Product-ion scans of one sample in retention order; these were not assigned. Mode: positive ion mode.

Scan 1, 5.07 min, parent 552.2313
strong (>30%): 395.2270 413.2378 431.2489 447.2434 493.1945 511.2056 527.1971 529.2166 530.2173
medium (5-30%): 149.1344 215.1795 396.2278 411.2201 414.2403 429.2352 430.2394 432.2517 448.2365 449.2587 494.1974 495.1920 509.1948 512.2047 513.2091 528.2070 531.2138 549.3255 550.3395

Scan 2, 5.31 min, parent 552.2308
strong (>30%): 395.2263 413.2376 431.2494 493.1938 511.2039 529.2150
medium (5-30%): 357.2789 396.2294 414.2409 432.2533 449.2580 494.1977 495.1899 512.2080 513.2072 530.2163 531.2102 547.2256 548.2260
weak (<5%): 215.1819

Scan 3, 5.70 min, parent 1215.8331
strong (>30%): 823.5396 824.5428
medium (5-30%): 825.5453

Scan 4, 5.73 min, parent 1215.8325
strong (>30%): 820.5116 821.5231 822.5285 823.5351
medium (5-30%): 435.2481 819.5074 824.5410 825.5284 826.5307

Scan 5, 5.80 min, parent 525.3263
strong (>30%): 165.0913 245.0489
medium (5-30%): 149.0957 166.0941 246.0505 445.2290
weak (<5%): 487.2705

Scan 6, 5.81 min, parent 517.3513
strong (>30%): 517.3508
medium (5-30%): 445.2257 447.2435 465.2511 515.3683
weak (<5%): 165.0902 413.2328 427.2107 428.2179 429.2286 446.2343 449.2567 457.7466 463.2381 466.2545 474.2899 505.2745 514.3572

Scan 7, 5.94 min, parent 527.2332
strong (>30%): 197.0811 255.2127 277.0387
medium (5-30%): 196.0736 198.0852 256.2139 278.0407 429.2995 525.3123
weak (<5%): 169.0887 447.2363

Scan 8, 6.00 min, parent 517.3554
strong (>30%): 517.3524
medium (5-30%): 209.1304 449.2557 514.3606 515.3318
weak (<5%): 155.0950 432.2543

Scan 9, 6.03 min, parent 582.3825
strong (>30%): 546.3624 547.3668
medium (5-30%): 95.0848 165.0929 355.2260 377.1986 442.3646 449.2599 467.2747 489.2010 548.3581 551.2271 558.0158
weak (<5%): 431.2522

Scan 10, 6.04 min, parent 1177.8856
strong (>30%): 357.2798
medium (5-30%): 339.2693 358.2831 375.2902 376.2937 785.5929 786.5966

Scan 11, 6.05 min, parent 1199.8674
strong (>30%): 415.2829
medium (5-30%): 416.2866 433.2933 807.5746 808.5782
weak (<5%): 417.2896 434.2974

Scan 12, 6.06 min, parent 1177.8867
strong (>30%): 357.2797 358.2830 375.2899
medium (5-30%): 339.2689 359.2859 376.2933 767.5823 785.5930 786.5964
weak (<5%): 393.3003 787.6005

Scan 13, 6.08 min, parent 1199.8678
strong (>30%): 415.2828
medium (5-30%): 413.2672 416.2865 433.2935 807.5751 808.5782
weak (<5%): 417.2892 434.2971

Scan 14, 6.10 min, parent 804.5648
strong (>30%): 413.2667 415.2822
medium (5-30%): 357.2794 414.2705 416.2860 433.2929
weak (<5%): 358.2824

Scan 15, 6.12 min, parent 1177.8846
strong (>30%): 357.2798 358.2829
medium (5-30%): 339.2711 355.2627 373.2743 375.2882 785.5944
weak (<5%): 359.2864 786.6027

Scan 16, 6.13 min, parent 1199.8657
strong (>30%): 413.2664 415.2834
medium (5-30%): 414.2719 416.2846 433.1521 433.2935 805.4175 806.4473 807.4343 807.5703 808.5716
weak (<5%): 434.2961

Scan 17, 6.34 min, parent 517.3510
strong (>30%): 515.3395 517.3507
medium (5-30%): 456.2942 473.2959 514.3536

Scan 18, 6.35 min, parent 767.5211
strong (>30%): 588.4064 606.4153 607.4167
medium (5-30%): 148.0753 579.3119 589.4084 590.4226 591.4160 592.4368 608.4158 609.4349 624.4265 625.4351 713.4825 729.4805 731.4972 732.5109 733.5184

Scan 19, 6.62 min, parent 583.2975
strong (>30%): 483.3159 547.2743 548.2830 565.2867 583.2957
medium (5-30%): 267.0352 355.2612 451.3602 465.3065 466.3228 467.3241 468.2892 484.3116 486.2966 501.3310 502.3310 539.2639 549.2690 558.0193 566.2916 567.2840 581.2683
weak (<5%): 187.0708 467.2837 485.3399 504.3139 547.1940 550.2869

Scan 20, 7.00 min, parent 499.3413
strong (>30%): 415.2516 433.2631 451.2733 499.3394
medium (5-30%): 397.2421 398.2460 416.2563 434.2654 452.2770

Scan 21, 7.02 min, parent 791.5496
strong (>30%): 415.2524 433.2632 451.2741 791.5531
medium (5-30%): 383.3278 397.2353 416.2538 417.2588 434.2687 452.2767
weak (<5%): 453.2757

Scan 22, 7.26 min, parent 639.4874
strong (>30%): 339.2208 357.2320 375.2428
medium (5-30%): 321.2112 340.2251 358.2345 376.2456 639.4850
weak (<5%): 322.2109

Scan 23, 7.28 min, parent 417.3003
strong (>30%): 165.0902 177.0913
medium (5-30%): 107.0851 111.0800 122.0723 135.0827 135.1178 149.0954 161.1302 163.1476 166.0942 175.1108 189.0940 189.1221 191.1041 199.1093 201.1269 202.1309 203.1059 205.1185 217.1187 219.1336 245.1561 339.2208 357.2313 371.2968 375.2367 399.2898

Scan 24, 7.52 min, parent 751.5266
strong (>30%): 590.4195 591.4254
medium (5-30%): 592.4321 608.4316 609.4379 610.4423 715.5087 716.5117
weak (<5%): 626.4399

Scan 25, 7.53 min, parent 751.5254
strong (>30%): 590.4216 591.4249 608.4323
medium (5-30%): 592.4306 593.4404 609.4293 610.4426 715.5010
weak (<5%): 165.0922 328.1567 626.4415

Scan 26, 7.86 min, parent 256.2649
strong (>30%): 256.2634
medium (5-30%): 88.0751 102.0916
weak (<5%): 115.9644 210.8857

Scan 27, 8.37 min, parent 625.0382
strong (>30%): 622.0291
medium (5-30%): 540.0069 623.0319
weak (<5%): 477.9901

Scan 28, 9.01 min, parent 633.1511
strong (>30%): 633.1503
medium (5-30%): 223.0618 355.0702 356.0715 357.0697
weak (<5%): 224.0636 225.0616 226.0393 227.0468 268.9947 282.0557 283.0452 285.0135 286.0075 299.0644 300.0677 309.2784 311.2956 341.0332 342.0168 358.0690 359.0715 361.0289 371.1030 372.0977 373.0991 375.0826 431.0886

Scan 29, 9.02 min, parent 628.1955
strong (>30%): 223.0634 285.0103 299.0633 355.0697 356.0709
medium (5-30%): 73.0474 149.0454 224.0646 225.0437 226.0399 267.0002 281.0494 286.0112 297.0833 341.0166 357.0655 359.0280 360.0268 371.1004 372.1005 373.0968 429.0883 625.0344
weak (<5%): 287.0079 300.0634 301.0641 361.0291

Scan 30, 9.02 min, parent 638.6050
strong (>30%): 283.2647 311.2954 635.1492 636.1478
medium (5-30%): 284.2694 312.2966 638.6068
weak (<5%): 309.2787

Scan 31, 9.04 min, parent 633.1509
strong (>30%): 633.1501
medium (5-30%): 357.0698
weak (<5%): 167.0561 223.0642 224.0635 225.0580 227.0381 268.9988 282.0503 283.0477 283.2649 285.0089 286.0110 287.0087 288.0119 299.0634 300.0642 301.0582 311.2946 343.0151 355.0707 356.0693 358.0690 359.0303 361.0254 373.0977 430.0871 431.0843

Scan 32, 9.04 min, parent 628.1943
strong (>30%): 223.0639 285.0110 299.0615 355.0705
medium (5-30%): 73.0456 149.0453 167.0543 207.0314 224.0648 225.0442 266.9994 281.0492 286.0110 300.0629 341.0177 356.0712 357.0697 359.0304 361.0246 371.1025 429.0862 625.0346
weak (<5%): 268.9893 282.0518 287.0080 301.0620 360.0309 373.0926

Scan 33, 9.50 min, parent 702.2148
strong (>30%): 223.0643 299.0631 355.0697 356.0720 359.0291
medium (5-30%): 73.0473 149.0453 167.0565 207.0306 224.0657 225.0440 266.9991 281.0526 285.0081 286.0102 297.0864 300.0588 341.0183 357.0671 360.0273 361.0279 371.0994 372.1013 373.0972 429.0864 430.0860 431.0861 445.1203

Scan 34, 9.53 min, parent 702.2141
strong (>30%): 223.0629 299.0619 355.0690 359.0270
medium (5-30%): 149.0452 167.0540 225.0443 267.0004 281.0517 285.0112 286.0100 297.0818 300.0629 341.0172 356.0702 357.0693 360.0273 361.0285 371.1001 372.1039 373.0889 429.0898 430.0886 431.0897 445.1223
weak (<5%): 224.0664 282.0503 301.0622

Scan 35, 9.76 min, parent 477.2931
strong (>30%): 253.0428 309.1057 365.1645
medium (5-30%): 82.9450 147.1156 184.8891 254.0477 310.1089 327.1107 366.1700 367.1675
weak (<5%): 255.0491 311.1010 475.3267

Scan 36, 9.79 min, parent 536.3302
strong (>30%): 282.2815 365.1698
medium (5-30%): 184.8901 253.0419 281.2941 283.2866 299.0641 299.3060 300.3126 309.1047 310.1092 366.1725 408.7847 421.2235 499.2789
weak (<5%): 284.2881 318.7901

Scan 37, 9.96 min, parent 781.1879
strong (>30%): 781.1874
medium (5-30%): 223.0630 285.0092 299.0619 301.0595 355.0692 356.0703 357.0686 361.0282 431.0902
weak (<5%): 149.0451 224.0654 225.0594 281.0536 282.0505 287.0057 300.0619 342.0149 358.0690 359.0262 359.0635 360.0280 362.0229 371.0994 372.1027 373.1024 429.0868 447.1208

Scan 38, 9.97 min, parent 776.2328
strong (>30%): 223.0638 299.0626 355.0705 356.0713 359.0293 371.1011
medium (5-30%): 149.0453 167.0562 224.0646 225.0435 266.9996 281.0531 285.0098 297.0825 300.0626 301.0597 341.0195 357.0674 358.0707 360.0294 361.0270 372.1030 373.0984 429.0891 430.0898 431.0864 445.1190 446.1208

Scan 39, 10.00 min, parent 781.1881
strong (>30%): 781.1858
medium (5-30%): 223.0647 285.0098 299.0654 300.0629 355.0685 356.0696 357.0692 359.0301 360.0286 361.0277 431.0875
weak (<5%): 149.0459 225.0555 281.0525 287.0104 297.0812 301.0599 341.0211 342.0222 343.0179 358.0668 362.0256 371.0991 372.1035 373.0991 429.0895 430.0884

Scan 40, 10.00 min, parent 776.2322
strong (>30%): 223.0638 299.0629 355.0705 356.0712 359.0292
medium (5-30%): 149.0440 167.0563 224.0639 225.0463 266.9978 281.0518 282.0526 285.0078 297.0830 300.0650 301.0574 341.0186 357.0677 360.0304 361.0293 371.1023 372.1026 373.0961 415.0363 429.0894 430.0880 445.1216 503.1052

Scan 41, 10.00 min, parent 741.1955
strong (>30%): 149.0449 167.0547 239.0963 281.0523 299.0627 300.0632 359.0284
medium (5-30%): 73.0467 91.0590 147.0682 168.0549 221.0862 223.0755 225.0421 226.0404 240.0942 285.0119 301.0602 326.9697 341.0181 344.9765 355.0731 356.0731 360.0278 415.0384 416.0392 417.0315 429.0856

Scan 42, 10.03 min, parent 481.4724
strong (>30%): 226.2159 282.2800
medium (5-30%): 225.2316 227.2226 228.2221 243.2417 254.2500 281.2936 283.2840 299.3036 310.3116
weak (<5%): 198.1825 311.3180

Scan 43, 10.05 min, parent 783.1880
strong (>30%): 781.1876 783.1873
medium (5-30%): 587.5543 781.1010

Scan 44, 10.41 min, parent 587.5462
strong (>30%): 558.0167 587.5469
medium (5-30%): 475.9957 559.0224

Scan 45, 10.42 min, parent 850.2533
strong (>30%): 355.0698 356.0711 371.1010
medium (5-30%): 149.0450 223.0642 225.0451 266.9988 281.0516 285.0117 297.0817 299.0634 300.0627 341.0183 357.0681 359.0281 360.0281 361.0236 372.1031 373.0950 415.0386 429.0889 430.0889 431.0886 445.1185
weak (<5%): 73.0476 239.0940 286.0105 446.1200

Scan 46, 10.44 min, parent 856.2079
strong (>30%): 356.0714 357.0692 856.2071
medium (5-30%): 223.0636 224.0667 225.0596 283.0481 285.0093 287.0088 299.0601 300.0638 301.0592 355.0710 358.0669 359.0281 360.0286 361.0285 371.1013 372.1049 373.0997 374.1063 431.0898 432.0858 447.1155
weak (<5%): 226.0579 281.0512 429.0893 446.1247

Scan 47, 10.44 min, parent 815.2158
strong (>30%): 239.0960 299.0609 355.0696 356.0722
medium (5-30%): 73.0490 147.0675 149.0432 167.0547 221.0847 225.0433 240.0958 266.9989 281.0520 285.0101 300.0633 301.0620 341.0173 344.9793 357.0695 359.0308 360.0296 400.9836 415.0346 416.0370 418.9926 429.0890
weak (<5%): 282.0503 361.0254

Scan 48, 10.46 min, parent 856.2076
strong (>30%): 355.0684 357.0705 856.2076
medium (5-30%): 190.9015 223.0657 225.0593 281.0503 286.0097 298.0872 299.0597 300.0644 301.0574 302.0596 341.0172 343.0176 356.0680 358.0704 359.0282 360.0316 361.0256 371.1023 372.0996 373.0963 429.0887 430.0797 431.0895 446.1146 447.1252

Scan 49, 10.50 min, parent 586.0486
strong (>30%): 558.0203 586.0406
medium (5-30%): 475.9987 519.2805 559.0197

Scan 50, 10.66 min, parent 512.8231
strong (>30%): 254.2492 282.2801
medium (5-30%): 225.2367 226.2178 253.2641 255.2495 256.2699 281.2916 283.2815 284.2850 299.3064 310.3112 311.3157 336.7962 343.1324 354.8128 426.8009 510.4979

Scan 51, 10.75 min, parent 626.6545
strong (>30%): 623.0306 624.0327
medium (5-30%): 540.0063 541.0087 625.0320
weak (<5%): 355.0677 476.9960 542.0175 560.0211

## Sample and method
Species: Acinonyx jubatus
Instrument: maXis
Sample: material: feces; extract: 50% methanol; method: C18 UHPLC, maXis Q-TOF, positive mode; treatment: diet transition phase 2
Study: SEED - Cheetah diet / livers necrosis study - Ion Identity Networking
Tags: cheetah, liver, diet, food, fecal
MassIVE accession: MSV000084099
